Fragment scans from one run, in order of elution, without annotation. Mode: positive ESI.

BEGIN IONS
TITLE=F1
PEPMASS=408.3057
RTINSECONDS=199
391.287 100
149.022 44
167.036 20
250.177 20
221.179 14
279.154 8
END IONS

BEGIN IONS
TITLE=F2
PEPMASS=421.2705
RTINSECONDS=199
257.006 100
169.025 93
338.973 59
262.981 35
112.998 6
END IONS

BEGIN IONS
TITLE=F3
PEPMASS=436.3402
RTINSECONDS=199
436.340 100
271.963 36
149.027 25
391.282 24
391.298 24
261.152 4
END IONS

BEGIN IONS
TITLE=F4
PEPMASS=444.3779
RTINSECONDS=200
315.182 100
427.306 70
324.236 30
315.171 20
121.069 6
END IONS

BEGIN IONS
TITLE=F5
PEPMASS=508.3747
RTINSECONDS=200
508.374 100
88.114 44
167.993 2
END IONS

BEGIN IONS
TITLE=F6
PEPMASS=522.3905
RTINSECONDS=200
469.394 100
184.075 40
522.398 30
133.100 23
102.129 7
END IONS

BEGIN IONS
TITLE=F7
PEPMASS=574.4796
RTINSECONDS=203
574.471 100
557.458 63
515.313 40
277.217 14
279.235 12
539.452 11
460.359 8
473.363 6
369.337 5
514.184 4
521.439 4
424.334 4
413.271 4
447.346 4
556.437 3
487.367 3
373.306 3
459.340 3
161.132 3
530.209 3
514.355 3
243.211 3
END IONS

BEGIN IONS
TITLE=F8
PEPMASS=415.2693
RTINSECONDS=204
88.115 100
292.859 50
355.002 41
89.115 21
END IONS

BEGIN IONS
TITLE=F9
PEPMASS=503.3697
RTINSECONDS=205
503.370 100
383.256 20
323.227 9
485.379 2
END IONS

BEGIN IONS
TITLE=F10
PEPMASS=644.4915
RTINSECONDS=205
644.500 100
459.283 11
177.111 2
131.074 2
89.063 1
459.311 1
END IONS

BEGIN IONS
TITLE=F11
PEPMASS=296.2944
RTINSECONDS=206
296.292 100
149.023 37
279.147 26
166.010 23
254.146 19
251.147 18
254.190 17
196.109 15
195.082 9
133.086 8
279.182 7
240.081 6
59.063 5
87.041 5
84.082 5
149.037 5
103.037 4
212.102 4
END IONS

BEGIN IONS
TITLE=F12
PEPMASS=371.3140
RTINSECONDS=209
309.272 100
354.171 29
59.067 28
88.117 5
END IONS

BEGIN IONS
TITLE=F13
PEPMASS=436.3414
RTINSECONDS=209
436.339 100
391.292 48
149.022 31
391.263 9
376.029 3
271.978 2
END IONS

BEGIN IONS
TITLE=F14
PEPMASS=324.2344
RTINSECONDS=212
324.236 100
112.076 14
146.063 8
123.119 5
263.985 4
223.111 4
186.098 3
88.114 2
305.933 2
83.088 2
166.092 1
104.993 1
282.191 1
282.147 1
109.111 1
175.919 1
155.075 1
139.011 1
112.097 1
END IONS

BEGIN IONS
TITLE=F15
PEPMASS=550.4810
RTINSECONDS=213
490.257 100
550.478 56
533.452 32
318.115 23
317.110 23
515.433 13
88.111 12
204.984 9
489.266 8
378.128 8
489.246 7
533.321 6
160.990 4
265.002 4
533.375 4
END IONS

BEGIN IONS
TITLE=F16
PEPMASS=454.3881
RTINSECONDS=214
413.267 100
419.351 27
454.395 11
221.228 8
88.114 8
401.338 6
437.363 5
394.197 5
END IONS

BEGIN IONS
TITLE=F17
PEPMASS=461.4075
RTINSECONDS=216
461.412 100
388.322 17
322.266 4
443.356 2
341.062 2
401.237 2
123.119 2
401.167 1
280.934 1
211.890 1
327.238 1
297.022 1
123.079 1
197.083 1
192.948 1
401.222 1
93.075 1
END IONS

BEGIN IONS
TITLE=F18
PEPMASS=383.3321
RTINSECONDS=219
383.328 100
322.990 48
174.917 10
130.933 10
271.153 9
279.011 7
218.946 5
172.947 4
324.227 4
338.993 2
END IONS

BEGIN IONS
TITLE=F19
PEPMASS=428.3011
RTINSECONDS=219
428.304 100
271.149 24
383.273 19
102.128 13
88.114 13
100.114 10
307.908 8
307.960 8
299.138 6
73.030 5
299.161 4
289.892 4
121.061 1
END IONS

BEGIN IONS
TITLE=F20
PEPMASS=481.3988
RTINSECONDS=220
327.288 100
463.353 51
257.002 51
421.221 49
89.118 37
300.981 14
88.109 7
END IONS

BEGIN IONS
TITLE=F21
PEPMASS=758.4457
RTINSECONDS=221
184.075 100
503.104 76
636.351 49
281.044 38
88.114 24
415.046 20
88.117 16
END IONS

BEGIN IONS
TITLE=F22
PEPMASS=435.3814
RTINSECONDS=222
352.202 100
88.112 25
END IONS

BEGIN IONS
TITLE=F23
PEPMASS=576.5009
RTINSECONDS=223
559.470 100
279.232 37
576.506 36
541.455 30
523.452 10
261.223 8
411.320 8
559.371 4
END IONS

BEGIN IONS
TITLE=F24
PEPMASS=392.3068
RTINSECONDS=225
149.023 100
150.027 50
167.034 12
280.163 8
168.037 6
279.160 4
END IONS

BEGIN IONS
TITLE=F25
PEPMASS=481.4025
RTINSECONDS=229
481.401 100
327.287 57
420.992 40
88.117 18
300.977 15
223.075 8
257.001 8
256.975 4
END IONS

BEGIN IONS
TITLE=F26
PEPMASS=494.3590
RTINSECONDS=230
494.362 100
102.127 20
322.354 8
340.362 6
104.072 5
476.342 4
322.345 3
103.132 1
100.111 1
END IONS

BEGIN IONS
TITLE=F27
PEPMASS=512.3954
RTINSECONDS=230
512.399 100
467.379 43
495.364 39
421.368 29
379.360 20
477.361 19
327.204 15
363.332 14
133.083 10
269.963 10
495.389 10
449.378 9
417.331 7
177.115 6
459.343 6
449.352 5
433.373 5
423.380 5
335.332 5
102.130 3
125.059 3
327.226 3
END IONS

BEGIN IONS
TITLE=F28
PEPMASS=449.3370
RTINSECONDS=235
449.338 100
59.063 33
END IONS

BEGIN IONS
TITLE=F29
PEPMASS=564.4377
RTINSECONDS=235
564.442 100
504.231 14
104.109 4
END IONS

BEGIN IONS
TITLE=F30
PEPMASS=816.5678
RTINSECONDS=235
816.576 100
184.074 12
798.575 11
716.472 3
185.075 2
780.585 2
813.942 1
413.263 1
125.001 1
799.598 1
754.436 1
END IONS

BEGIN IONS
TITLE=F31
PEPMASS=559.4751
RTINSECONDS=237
559.474 100
523.437 15
361.318 10
END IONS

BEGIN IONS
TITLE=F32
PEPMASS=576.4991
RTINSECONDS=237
559.471 100
576.497 76
279.230 52
541.455 17
523.447 8
137.134 7
123.117 5
195.140 4
81.071 4
END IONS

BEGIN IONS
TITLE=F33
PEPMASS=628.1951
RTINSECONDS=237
371.105 100
355.073 67
628.198 42
281.051 36
223.066 27
341.023 24
445.121 20
266.999 17
341.010 9
END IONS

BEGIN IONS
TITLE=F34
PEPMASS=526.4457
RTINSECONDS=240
526.446 100
88.114 50
184.071 6
431.062 3
136.050 2
END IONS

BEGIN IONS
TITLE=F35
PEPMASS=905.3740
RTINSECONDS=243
888.378 100
887.373 15
885.367 12
886.373 10
810.335 4
770.299 4
END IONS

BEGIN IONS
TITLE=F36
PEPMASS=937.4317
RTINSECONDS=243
885.372 100
902.381 25
886.382 22
649.201 9
937.422 8
903.390 8
767.314 7
END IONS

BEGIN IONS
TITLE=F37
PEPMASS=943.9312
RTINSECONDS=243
885.370 100
905.344 71
886.377 55
59.062 23
904.844 19
887.374 16
902.382 13
905.844 9
902.417 9
943.928 8
767.301 7
807.311 7
903.384 7
904.347 7
552.426 7
904.333 6
935.340 6
553.425 6
903.410 5
END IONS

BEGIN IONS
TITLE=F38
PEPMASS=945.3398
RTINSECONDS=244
886.375 100
885.370 40
945.351 23
885.345 14
907.369 13
59.063 10
808.335 9
907.341 8
887.354 7
903.382 6
887.382 6
942.385 5
902.392 5
END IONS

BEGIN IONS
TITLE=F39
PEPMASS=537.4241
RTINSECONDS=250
537.427 100
477.333 13
59.067 12
282.051 12
375.292 11
504.128 6
281.054 4
281.046 3
151.078 2
147.067 2
417.277 1
END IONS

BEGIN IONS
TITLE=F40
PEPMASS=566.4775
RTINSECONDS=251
566.484 100
88.114 40
369.350 24
548.370 10
548.402 7
506.316 6
549.332 4
479.379 4
362.264 4
548.480 3
549.457 3
479.354 2
175.144 2
81.070 2
END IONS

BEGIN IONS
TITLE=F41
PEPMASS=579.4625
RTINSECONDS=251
579.460 100
562.496 15
561.491 7
544.493 6
535.229 4
543.480 3
519.246 3
519.281 2
384.326 1
149.126 1
459.170 1
END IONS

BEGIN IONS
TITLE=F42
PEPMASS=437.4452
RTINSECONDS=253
392.289 100
149.022 61
256.964 37
437.447 25
317.028 18
150.028 17
167.031 14
280.164 12
88.115 12
420.320 10
377.204 10
317.100 9
279.153 8
392.263 7
419.418 5
168.037 5
89.119 5
336.210 5
279.172 4
END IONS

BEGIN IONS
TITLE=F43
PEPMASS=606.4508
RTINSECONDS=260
606.447 100
184.072 6
588.430 4
104.107 2
END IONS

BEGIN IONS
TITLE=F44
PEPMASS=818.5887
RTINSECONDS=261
818.593 100
800.577 14
184.073 14
759.444 2
678.480 1
END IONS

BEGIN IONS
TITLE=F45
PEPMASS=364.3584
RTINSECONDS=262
364.359 100
329.260 10
244.016 7
196.144 6
247.245 4
243.978 4
88.111 3
83.088 3
END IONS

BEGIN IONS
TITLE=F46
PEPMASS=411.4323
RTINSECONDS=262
411.432 100
88.114 65
394.287 57
312.332 22
150.026 13
100.113 12
59.062 10
84.084 8
328.191 8
324.324 8
324.339 8
151.019 5
END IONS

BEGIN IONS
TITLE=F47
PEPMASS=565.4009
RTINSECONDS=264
565.403 100
283.206 18
427.299 6
224.164 3
159.119 2
295.199 2
END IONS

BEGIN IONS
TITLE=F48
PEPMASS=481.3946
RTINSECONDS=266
481.401 100
466.246 98
257.000 91
89.119 61
446.362 52
88.116 32
464.369 25
374.101 22
59.064 18
464.416 16
421.133 16
358.067 14
281.049 13
257.015 12
464.271 8
421.076 8
376.170 7
209.028 5
END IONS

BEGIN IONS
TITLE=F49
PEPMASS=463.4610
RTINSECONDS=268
463.460 100
428.254 34
445.368 30
342.018 12
390.367 8
445.399 6
430.099 6
177.093 5
390.383 5
88.116 5
446.112 5
380.174 4
446.431 4
427.359 4
403.286 3
364.354 3
324.326 3
137.127 2
167.090 1
123.114 1
END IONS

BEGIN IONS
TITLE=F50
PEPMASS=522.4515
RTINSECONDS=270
522.458 100
132.140 96
88.114 89
184.076 45
504.346 29
419.380 27
416.268 20
104.110 17
416.287 13
88.075 9
END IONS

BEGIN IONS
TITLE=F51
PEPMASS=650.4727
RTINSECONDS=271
650.481 100
184.074 44
563.416 3
END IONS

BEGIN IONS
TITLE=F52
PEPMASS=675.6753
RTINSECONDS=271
338.344 100
675.679 62
184.073 57
185.078 19
321.314 14
186.077 9
303.303 6
END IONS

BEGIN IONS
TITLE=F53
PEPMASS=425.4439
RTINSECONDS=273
88.114 100
408.328 85
END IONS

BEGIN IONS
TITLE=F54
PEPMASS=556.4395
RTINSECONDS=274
556.439 100
371.234 12
133.089 4
END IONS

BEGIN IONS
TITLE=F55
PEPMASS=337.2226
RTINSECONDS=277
337.226 100
216.963 80
216.943 13
59.062 7
END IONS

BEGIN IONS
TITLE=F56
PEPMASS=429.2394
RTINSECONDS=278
429.239 100
368.953 5
END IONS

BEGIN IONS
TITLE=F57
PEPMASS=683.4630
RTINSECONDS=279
683.467 100
624.441 38
500.457 17
500.439 10
623.439 5
86.092 5
623.320 5
623.197 3
59.062 2
END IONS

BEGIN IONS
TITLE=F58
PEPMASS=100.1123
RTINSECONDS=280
55.057 100
100.114 88
83.087 79
53.047 6
END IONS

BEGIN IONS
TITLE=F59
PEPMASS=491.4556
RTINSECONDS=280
491.460 100
100.113 31
101.111 17
418.375 10
123.115 5
408.175 5
418.359 3
83.087 3
392.290 2
END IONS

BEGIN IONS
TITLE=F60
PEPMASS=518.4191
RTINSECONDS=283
445.380 100
123.118 47
100.109 18
100.119 11
END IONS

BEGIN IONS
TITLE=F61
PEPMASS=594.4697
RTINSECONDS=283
397.385 100
184.072 18
576.420 11
534.191 11
371.103 9
487.059 8
355.079 6
135.120 4
END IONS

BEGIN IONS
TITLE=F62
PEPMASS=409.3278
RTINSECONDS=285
392.289 100
149.023 49
150.026 28
280.164 14
409.330 13
167.030 8
168.036 5
379.259 4
END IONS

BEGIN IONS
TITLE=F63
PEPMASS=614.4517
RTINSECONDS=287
614.452 100
555.380 46
597.390 7
END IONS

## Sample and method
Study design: Study of how chronic exercise training and an acute exercise session affect metabolic risk factors and adipose tissue in overweight adults. Adipose tissue was sampled before and one hour after a 1 h exercise session. Pooled plasma, lipid standards and experiment pools serve as controls.
Sample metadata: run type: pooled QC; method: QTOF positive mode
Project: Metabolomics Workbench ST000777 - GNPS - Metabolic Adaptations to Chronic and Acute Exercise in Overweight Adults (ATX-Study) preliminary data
